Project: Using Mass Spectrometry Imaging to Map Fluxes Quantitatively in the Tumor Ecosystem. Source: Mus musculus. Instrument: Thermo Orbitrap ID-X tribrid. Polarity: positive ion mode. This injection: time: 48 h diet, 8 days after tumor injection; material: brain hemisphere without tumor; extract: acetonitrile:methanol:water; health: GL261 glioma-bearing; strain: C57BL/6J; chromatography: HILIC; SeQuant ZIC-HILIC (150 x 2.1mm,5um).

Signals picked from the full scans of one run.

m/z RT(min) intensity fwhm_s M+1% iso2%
110.071 14.86 3.1e3 29 - -
212.092 14.89 5.0e4 28 - -
98.984 14.89 3.4e4 130 - -
376.893 14.89 2.4e4 121 - -
130.159 14.89 1.2e4 10 - -
173.478 14.89 9.5e3 16 - -
220.932 14.89 6.5e3 37 - -
96.044 14.89 5.1e3 8 - -
144.066 14.89 4.6e3 55 - -
134.012 14.89 4.1e3 26 - -
130.050 14.89 3.5e3 51 - -
152.057 14.89 3.3e3 26 - -
105.070 14.89 2.9e3 24 - -
104.037 14.89 2.8e3 37 - -
161.096 14.89 2.8e3 49 - -
97.076 14.89 2.6e3 45 - -
141.051 14.92 9.5e3 28 - -
145.985 14.92 6.5e3 18 - -
172.116 14.92 3.6e3 49 - -
89.060 14.95 5.8e3 31 - -
113.107 14.95 4.8e3 12 - -
126.055 14.95 4.5e3 10 - -
91.029 14.99 8.6e3 24 - -
139.018 14.99 4.9e3 18 - -
132.102 14.99 4.5e3 8 - -
105.954 14.99 4.5e3 39 - -
147.113 14.99 3.9e3 10 - -
152.071 14.99 3.9e3 35 - -
132.965 14.99 3.5e3 14 - -
84.044 15.02 4.3e3 28 - -
74.060 15.02 3.6e3 59 - -
154.123 15.02 3.3e3 39 - -
116.143 15.02 3.2e3 26 - -
81.045 15.05 1.3e4 22 - -
100.076 15.05 9.4e3 18 - -
103.956 15.05 9.2e3 12 - -
88.076 15.05 6.4e3 12 - -
72.081 15.05 5.1e3 12 - -
99.055 15.05 4.7e3 35 - -
86.096 15.05 4.2e3 20 - -
171.149 15.05 3.6e3 83 - -
178.975 15.08 1.3e4 14 - -
83.060 15.08 6.5e3 14 - -
120.024 15.08 6.0e3 8 - -
170.118 15.08 5.7e3 28 - -
126.055 15.08 5.0e3 18 - -
116.002 15.08 4.7e3 14 - -
139.123 15.08 4.7e3 39 - -
115.087 15.08 4.6e3 51 - -
163.133 15.08 3.9e3 16 - -
118.065 15.08 3.7e3 61 - -
383.218 15.08 2.5e3 77 - -
74.096 15.12 7.9e4 37 4 -
144.980 15.12 2.9e4 20 - -
130.966 15.12 8.7e3 16 - -
128.954 15.12 6.5e3 26 - -
213.073 15.12 5.9e3 8 - -
113.071 15.12 4.9e3 14 - -
154.123 15.12 4.4e3 30 - -
206.154 15.15 5.0e3 75 - -
111.055 15.15 4.1e3 18 - -
125.107 15.15 3.4e3 30 - -
138.066 15.15 3.4e3 39 - -
105.055 15.15 3.3e3 14 - -
114.055 15.15 3.2e3 12 - -
157.028 15.18 7.5e3 26 - -
158.154 15.18 7.2e3 37 - -
80.049 15.18 6.1e3 8 - -
123.100 15.18 5.8e3 20 - -
72.081 15.18 5.6e3 12 - -
100.024 15.18 4.5e3 22 - -
123.040 15.18 4.5e3 16 - -
147.113 15.18 3.8e3 10 - -
97.991 15.18 3.7e3 37 - -
136.076 15.18 2.7e3 51 - -
105.070 15.18 2.6e3 28 - -
120.024 15.22 5.4e3 14 - -
122.095 15.25 2.0e4 35 - -
574.827 15.28 1.7e4 114 - -
105.954 15.28 5.4e3 28 - -
144.066 15.28 4.4e3 16 - -
151.097 15.28 4.0e3 39 - -
100.024 15.28 3.4e3 18 - -
123.964 15.32 2.9e4 49 - -
528.899 15.32 2.5e4 114 - -
178.975 15.32 1.3e4 41 - -
552.857 15.32 1.3e4 114 - -
130.159 15.32 1.2e4 30 - -
190.107 15.32 9.1e3 43 - -
728.808 15.32 5.9e3 39 - -
102.055 15.32 5.8e3 26 - -
96.044 15.32 5.5e3 34 - -
750.790 15.32 5.2e3 43 - -
163.133 15.32 4.8e3 8 - -
770.809 15.32 4.5e3 18 - -
89.060 15.35 4.9e3 16 - -
113.071 15.35 4.5e3 10 - -
164.067 15.35 4.3e3 14 - -
111.055 15.35 4.3e3 12 - -
134.012 15.35 4.1e3 28 - -
99.055 15.35 4.0e3 12 - -
114.055 15.35 3.4e3 18 - -
126.055 15.38 5.7e3 18 - -
172.116 15.38 4.1e3 28 - -
199.957 15.38 3.1e3 30 - -
121.966 15.41 6.7e4 87 - -
92.037 15.41 3.9e4 28 - -
112.051 15.41 9.6e3 28 - -
114.091 15.41 8.7e3 37 - -
131.118 15.41 7.9e3 8 - -
157.028 15.41 5.4e3 14 - -
116.002 15.41 4.9e3 14 - -
170.118 15.41 4.8e3 14 - -
75.100 15.41 3.3e3 20 - -
794.754 15.41 3.2e3 33 - -
81.045 15.45 1.3e4 35 - -
91.029 15.45 8.8e3 37 - -
726.845 15.45 8.6e3 114 - -
130.967 15.45 8.3e3 24 - -
411.918 15.45 8.3e3 112 - -
191.091 15.45 7.6e3 12 - -
88.076 15.45 7.5e3 18 - -
550.868 15.45 5.6e3 106 - -
116.071 15.45 5.2e3 30 - -
159.061 15.45 5.1e3 30 - -
123.040 15.45 4.9e3 18 - -
147.113 15.45 4.8e3 16 - -
102.055 15.45 4.4e3 16 - -
132.965 15.45 4.0e3 12 - -
111.092 15.45 3.8e3 10 - -
118.086 15.45 3.3e3 20 - -
109.076 15.45 3.2e3 43 - -
290.269 15.45 2.8e3 43 - -
75.055 15.45 2.8e3 77 - -
550.881 15.48 2.9e4 114 6 -
574.839 15.48 1.2e4 114 - -
704.863 15.48 7.5e3 106 - -
83.060 15.48 6.9e3 20 - -
188.070 15.48 6.8e3 36 - -
86.060 15.48 6.8e3 33 - -
128.953 15.48 5.6e3 14 - -
202.925 15.48 5.1e3 16 - -
148.060 15.48 2.8e3 75 - -
612.811 15.48 2.7e3 59 - -
90.055 15.48 2.6e3 22 - -
80.049 15.51 5.8e3 20 - -
116.002 15.51 5.4e3 24 - -
750.805 15.51 4.5e3 73 - -
100.024 15.51 4.0e3 24 - -
110.060 15.51 3.1e3 26 - -
612.824 15.51 2.9e3 51 - -
89.060 15.55 4.7e3 8 - -
113.107 15.55 4.6e3 20 - -
772.787 15.55 2.6e3 29 - -
212.092 15.58 5.4e4 33 - -
552.845 15.58 1.8e4 114 - -
130.159 15.58 1.1e4 24 - -
105.055 15.58 4.0e3 12 - -
151.096 15.58 3.7e3 16 - -
86.096 15.58 3.5e3 18 - -
147.113 15.58 3.0e3 10 - -
130.966 15.61 9.3e3 8 - -
88.076 15.61 6.4e3 12 - -
139.018 15.61 5.0e3 35 - -
128.953 15.61 4.9e3 8 - -
123.080 15.61 4.8e3 8 - -
105.954 15.61 4.4e3 10 - -
130.050 15.61 4.2e3 16 - -
99.055 15.61 4.0e3 22 - -
414.862 15.61 3.2e3 88 - -
100.076 15.68 8.9e3 43 - -
393.920 15.68 8.8e3 123 - -
80.049 15.68 5.3e3 12 - -
105.070 15.68 2.7e3 22 - -
120.024 15.71 6.1e3 16 - -
83.060 15.71 5.5e3 20 - -
164.067 15.71 4.2e3 12 - -
89.060 15.71 4.0e3 14 - -
128.953 15.74 5.6e3 10 - -
199.987 15.74 2.8e3 126 - -
131.118 15.77 1.0e4 24 - -
177.975 15.77 9.9e3 18 - -
259.975 15.77 2.6e3 125 - -
190.107 15.81 9.2e3 29 - -
157.028 15.84 5.7e3 26 - -
100.112 15.84 2.7e3 26 - -
121.965 15.90 1.4e4 87 - -
